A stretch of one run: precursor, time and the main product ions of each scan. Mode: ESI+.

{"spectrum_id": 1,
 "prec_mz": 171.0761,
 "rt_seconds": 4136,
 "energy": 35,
 "peak_list": [[158.9838, 2.8], [157.0663, 5.4], [155.9639, 2.7], [154.1055, 8.6], [152.9944, 40.5], [143.0176, 25.6], [135.0643, 8.2], [129.8923, 100.0], [128.9389, 18.9], [126.0841, 3.2], [113.9572, 3.8], [113.0123, 15.1], [111.9684, 4.9], [111.0727, 8.7], [109.0439, 17.1], [97.0153, 3.1], [93.0254, 2.5], [88.9431, 84.9], [83.9185, 2.7], [76.9968, 2.7], [73.0494, 3.2], [72.0735, 13.3]]}

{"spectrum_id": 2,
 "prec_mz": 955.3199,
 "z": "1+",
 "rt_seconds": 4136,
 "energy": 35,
 "peak_list": [[937.4047, 9.7], [936.3004, 2.0], [826.3593, 100.0], [808.4678, 9.3], [739.3578, 6.0], [713.4000, 3.5], [695.1906, 2.5], [679.1936, 2.4], [661.3802, 2.9], [610.3881, 5.3], [584.1122, 9.2], [550.2609, 7.4], [481.2333, 3.2]]}

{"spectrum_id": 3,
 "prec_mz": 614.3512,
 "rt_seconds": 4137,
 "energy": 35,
 "peak_list": [[596.4664, 100.0], [595.5168, 52.6], [585.5538, 6.4], [582.4882, 10.4], [581.4693, 11.3], [577.3637, 16.8], [564.5049, 26.5], [558.0787, 6.5], [553.2388, 13.2], [552.6229, 8.1], [549.5344, 13.2], [539.2831, 6.2], [533.3694, 25.7], [526.3945, 10.7], [518.1592, 7.4], [485.4221, 7.7], [484.7020, 7.8], [482.9949, 6.5], [467.3367, 6.4], [441.2542, 7.6], [414.1279, 9.9], [405.2027, 8.3]]}

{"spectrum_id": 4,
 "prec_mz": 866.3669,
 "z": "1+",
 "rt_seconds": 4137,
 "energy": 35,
 "peak_list": [[863.5793, 3.4], [848.3835, 26.4], [847.4894, 15.7], [814.7769, 3.0], [791.4147, 16.0], [773.4312, 9.6], [737.3958, 100.0], [736.4902, 7.0], [728.8003, 3.3], [719.3631, 4.4], [706.8060, 3.5], [680.6089, 6.6], [662.4372, 49.1], [634.4489, 24.4], [559.3904, 10.7], [505.3405, 8.2], [488.3798, 4.1], [385.2872, 3.5], [359.1857, 7.3], [334.2268, 2.8], [305.9102, 4.1], [302.1379, 7.2]]}

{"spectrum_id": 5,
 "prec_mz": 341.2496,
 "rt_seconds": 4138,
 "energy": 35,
 "peak_list": [[324.2068, 2.3], [323.2673, 100.0], [305.3591, 2.3], [299.2100, 2.5], [247.2529, 4.6], [231.1084, 2.1], [147.0477, 2.4], [135.0985, 4.2], [120.9693, 3.3]]}

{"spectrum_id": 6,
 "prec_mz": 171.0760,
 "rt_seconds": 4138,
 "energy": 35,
 "peak_list": [[156.0680, 7.7], [153.9108, 7.3], [153.0063, 48.6], [150.0422, 3.0], [143.0034, 28.5], [139.1134, 2.2], [134.9122, 7.5], [130.0064, 100.0], [129.0305, 14.9], [127.9890, 2.8], [125.8400, 2.0], [124.9405, 7.0], [112.8990, 8.9], [111.0696, 12.1], [108.9646, 16.6], [88.9776, 72.3], [83.8834, 2.6], [81.0113, 2.1], [77.0580, 4.2], [71.9343, 10.5]]}

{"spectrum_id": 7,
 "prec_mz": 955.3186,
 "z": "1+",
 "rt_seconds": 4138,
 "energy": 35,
 "peak_list": [[937.3296, 8.2], [936.5355, 5.4], [927.5355, 2.5], [826.4916, 100.0], [825.8751, 9.8], [808.2292, 19.1], [739.4612, 4.2], [713.1095, 4.1], [695.3538, 2.9], [679.5651, 3.7], [661.2904, 2.4], [610.2820, 2.6], [584.2864, 13.2], [550.3550, 15.6], [532.3522, 3.7], [481.2614, 3.2], [370.1456, 3.4]]}

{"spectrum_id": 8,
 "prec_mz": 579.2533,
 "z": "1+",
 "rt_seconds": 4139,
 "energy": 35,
 "peak_list": [[562.4189, 100.0], [561.4046, 24.9], [544.2695, 10.3], [534.3282, 11.7], [533.3437, 6.6], [519.2627, 10.7], [516.4050, 7.4], [450.2879, 20.2], [433.3372, 64.1], [427.2537, 12.8], [411.2643, 15.8], [410.2403, 13.8], [404.3995, 8.3], [394.1674, 7.4], [392.1312, 7.8], [385.1804, 26.7], [383.1417, 6.3], [368.1769, 11.8], [366.3194, 6.7], [356.1507, 6.6], [300.0493, 20.1], [281.1805, 10.2]]}

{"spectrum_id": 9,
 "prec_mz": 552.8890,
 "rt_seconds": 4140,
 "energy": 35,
 "peak_list": [[543.4874, 5.9], [535.3921, 15.0], [534.2762, 20.4], [478.9279, 12.7], [477.3447, 16.8], [451.3358, 5.7], [424.3401, 6.8], [423.1257, 25.6], [422.3023, 7.0], [405.3845, 90.1], [404.3932, 17.7], [403.4141, 26.3], [392.3925, 5.9], [376.2866, 6.0], [310.0603, 6.4], [279.1608, 100.0], [278.1563, 29.4], [277.1709, 33.0], [276.1770, 12.2], [275.1655, 11.1], [274.1617, 39.7], [198.9901, 5.5]]}

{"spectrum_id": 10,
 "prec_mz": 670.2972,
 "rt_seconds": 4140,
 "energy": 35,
 "peak_list": [[652.2988, 5.9], [638.3039, 100.0], [620.3023, 3.2], [509.3059, 14.6]]}

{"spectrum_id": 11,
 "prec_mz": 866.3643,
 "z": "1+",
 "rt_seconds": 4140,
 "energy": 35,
 "peak_list": [[849.1096, 16.2], [848.4465, 22.2], [847.5591, 25.1], [824.1541, 5.0], [794.7822, 4.9], [791.2081, 11.4], [790.4365, 5.8], [773.4637, 11.7], [772.3035, 8.8], [746.3928, 4.2], [737.3871, 100.0], [736.6905, 12.8], [662.3723, 59.7], [634.3069, 29.5], [559.4968, 8.9], [505.5152, 7.5], [504.8337, 4.2], [385.2139, 8.5], [359.1002, 9.5], [334.0442, 6.0], [305.9423, 6.3], [302.1987, 4.5]]}

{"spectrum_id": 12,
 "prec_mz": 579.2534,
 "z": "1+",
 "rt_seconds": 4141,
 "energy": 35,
 "peak_list": [[562.3215, 100.0], [561.4908, 27.6], [544.4293, 9.1], [534.2985, 16.1], [533.3531, 5.7], [519.3113, 10.3], [450.2584, 20.0], [433.2979, 65.1], [432.6878, 7.6], [427.1910, 12.4], [415.2740, 5.8], [411.1439, 18.2], [410.2411, 12.8], [405.3169, 6.5], [404.3312, 13.6], [392.2084, 8.4], [386.3409, 5.8], [385.2186, 30.7], [383.2446, 5.7], [368.2090, 12.5], [300.1999, 21.5], [281.1453, 9.2]]}

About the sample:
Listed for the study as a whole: Petroselinum crispum, blank sample
MS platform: LTQ-FT (Thermo Fisher Scientific)
This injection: organism: Petroselinum crispum; tissue: root; cultivar: Paramount
Dataset: LC-MS analysis of parsley
